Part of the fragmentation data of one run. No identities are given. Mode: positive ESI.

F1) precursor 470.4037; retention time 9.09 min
107.0195 (10), 107.0465 (23), 112.1133 (8), 128.1052 (4), 138.1175 (8), 149.1315 (4), 151.1776 (4), 156.0907 (4), 177.1411 (4), 181.1576 (5), 189.2109 (4), 206.1671 (5), 227.2118 (5), 232.1712 (4), 250.2763 (4), 282.2780 (15), 306.2254 (5), 364.3613 (100), 365.3562 (23), 365.3971 (7), 395.3436 (4), 470.4009 (9)

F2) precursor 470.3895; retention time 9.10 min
95.0791 (13), 107.0524 (46), 108.0569 (11), 111.0821 (10), 112.1139 (37), 113.0360 (10), 140.1168 (10), 142.1206 (10), 159.1096 (11), 163.1758 (10), 181.1658 (12), 191.2061 (11), 265.2218 (9), 282.2703 (15), 282.2997 (27), 364.2880 (34), 364.3277 (100), 364.3730 (69), 365.3255 (20), 365.3572 (25), 365.3958 (12), 468.3426 (13)

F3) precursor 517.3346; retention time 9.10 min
105.0816 (11), 123.1191 (13), 135.1462 (10), 139.1672 (17), 145.0674 (12), 147.1004 (16), 149.0689 (10), 152.0932 (18), 168.0047 (14), 211.1184 (13), 233.0090 (11), 251.0189 (21), 251.0916 (16), 265.0488 (100), 265.0697 (62), 266.0356 (23), 349.2658 (18), 379.2789 (14), 391.1774 (62), 391.2253 (28), 392.1747 (21), 393.2010 (11)

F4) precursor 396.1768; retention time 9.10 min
105.0672 (5), 134.0893 (5), 165.9726 (24), 166.9790 (17), 167.0115 (12), 168.0020 (5), 168.9707 (4), 177.1195 (5), 199.9632 (100), 200.9537 (19), 200.9839 (6), 201.9552 (17), 201.9814 (10), 204.1610 (4), 205.8112 (4), 218.1716 (5), 260.1584 (6), 261.1943 (4), 285.0178 (4), 311.2699 (4), 323.2539 (5), 394.3340 (24)

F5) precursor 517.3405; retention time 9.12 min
100.0706 (19), 167.9835 (16), 171.1177 (14), 189.0208 (21), 222.0445 (24), 250.1769 (18), 251.0658 (18), 253.0650 (16), 264.9818 (16), 265.0443 (100), 265.1038 (15), 266.0520 (26), 293.1528 (15), 314.2120 (16), 375.0921 (22), 390.1991 (16), 391.1317 (14), 391.1881 (58), 392.1753 (19), 393.1658 (19), 501.3604 (15), 515.3973 (17)

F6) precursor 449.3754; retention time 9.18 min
144.0880 (16), 147.1038 (12), 163.0788 (13), 167.9895 (29), 183.0229 (13), 196.1229 (12), 217.1861 (13), 219.1136 (15), 224.1077 (11), 224.1594 (13), 241.1784 (13), 262.2673 (15), 281.2371 (13), 295.1591 (12), 335.2801 (13), 337.2462 (28), 338.2047 (13), 429.3618 (12), 431.2148 (12), 447.3383 (25), 447.3894 (25), 449.3765 (100)

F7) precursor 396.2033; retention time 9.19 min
103.0539 (5), 165.9675 (12), 165.9957 (10), 166.9742 (15), 166.9960 (13), 167.9825 (9), 177.1510 (5), 196.1163 (5), 199.9824 (100), 200.0498 (5), 200.9267 (6), 200.9833 (13), 201.9573 (7), 228.2271 (10), 242.2690 (5), 287.2342 (5), 296.1576 (5), 312.3088 (11), 312.3469 (8), 364.2854 (5), 394.2947 (6), 394.3824 (6)

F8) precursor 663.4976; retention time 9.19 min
123.1171 (31), 123.1255 (40), 133.1088 (34), 145.0932 (35), 147.1262 (32), 161.1512 (26), 193.1326 (57), 227.1075 (39), 257.1942 (47), 257.2480 (100), 258.2281 (46), 303.2248 (46), 303.2802 (53), 304.1882 (32), 304.2159 (26), 319.1883 (30), 492.2883 (26), 522.5099 (25), 552.3053 (28), 552.3547 (31), 552.3922 (33), 552.4650 (40)

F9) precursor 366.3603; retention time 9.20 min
97.0959 (5), 100.1272 (5), 102.0935 (6), 124.0335 (6), 158.1567 (4), 158.1888 (5), 166.9803 (5), 168.0191 (4), 199.9636 (7), 200.2400 (5), 228.2176 (5), 266.3198 (4), 284.2858 (100), 284.3383 (67), 285.2136 (4), 285.2893 (12), 285.3374 (16), 286.2225 (4), 298.3212 (6), 364.3399 (4), 364.4098 (5), 366.3613 (52)

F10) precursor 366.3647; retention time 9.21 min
97.0937 (2), 102.0890 (5), 109.1048 (2), 116.1280 (2), 130.1189 (2), 130.1531 (2), 173.2250 (2), 186.1881 (3), 187.1917 (2), 199.9618 (2), 223.2133 (2), 227.1553 (2), 228.2343 (2), 228.2518 (2), 256.1321 (2), 284.2941 (100), 285.2900 (19), 285.3404 (3), 286.3053 (2), 363.1194 (2), 364.3596 (6), 364.4025 (3)

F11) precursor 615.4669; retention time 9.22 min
168.0040 (18), 177.0884 (100), 178.0504 (9), 178.0918 (22), 193.1178 (40), 194.1264 (9), 197.0811 (10), 223.0596 (15), 223.0887 (10), 241.0554 (12), 241.0843 (11), 309.1831 (12), 309.2366 (13), 310.1948 (9), 337.2327 (32), 448.2003 (15), 448.2377 (16), 449.2254 (11), 469.3233 (20), 469.3844 (14), 470.3273 (9), 613.5334 (9)

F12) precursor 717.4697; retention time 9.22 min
97.0638 (38), 120.9634 (23), 133.0863 (22), 164.0064 (23), 195.0052 (100), 195.0425 (50), 299.1958 (23), 299.2764 (54), 311.3047 (21), 313.2459 (22), 313.3146 (33), 327.0587 (20), 419.1926 (31), 419.2372 (52), 453.1620 (20), 453.2041 (23), 453.2680 (24), 467.2330 (24), 523.4861 (36), 573.5174 (21), 593.3942 (19), 593.4522 (41)

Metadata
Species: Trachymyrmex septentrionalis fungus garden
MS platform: maXis
Extract: DCM:MeOH 2:1
Material: fungus garden
Method: C18 UHPLC, maXis Q-TOF ESI
Title: 20180213 NSF FGA metadata MassIVE
MassIVE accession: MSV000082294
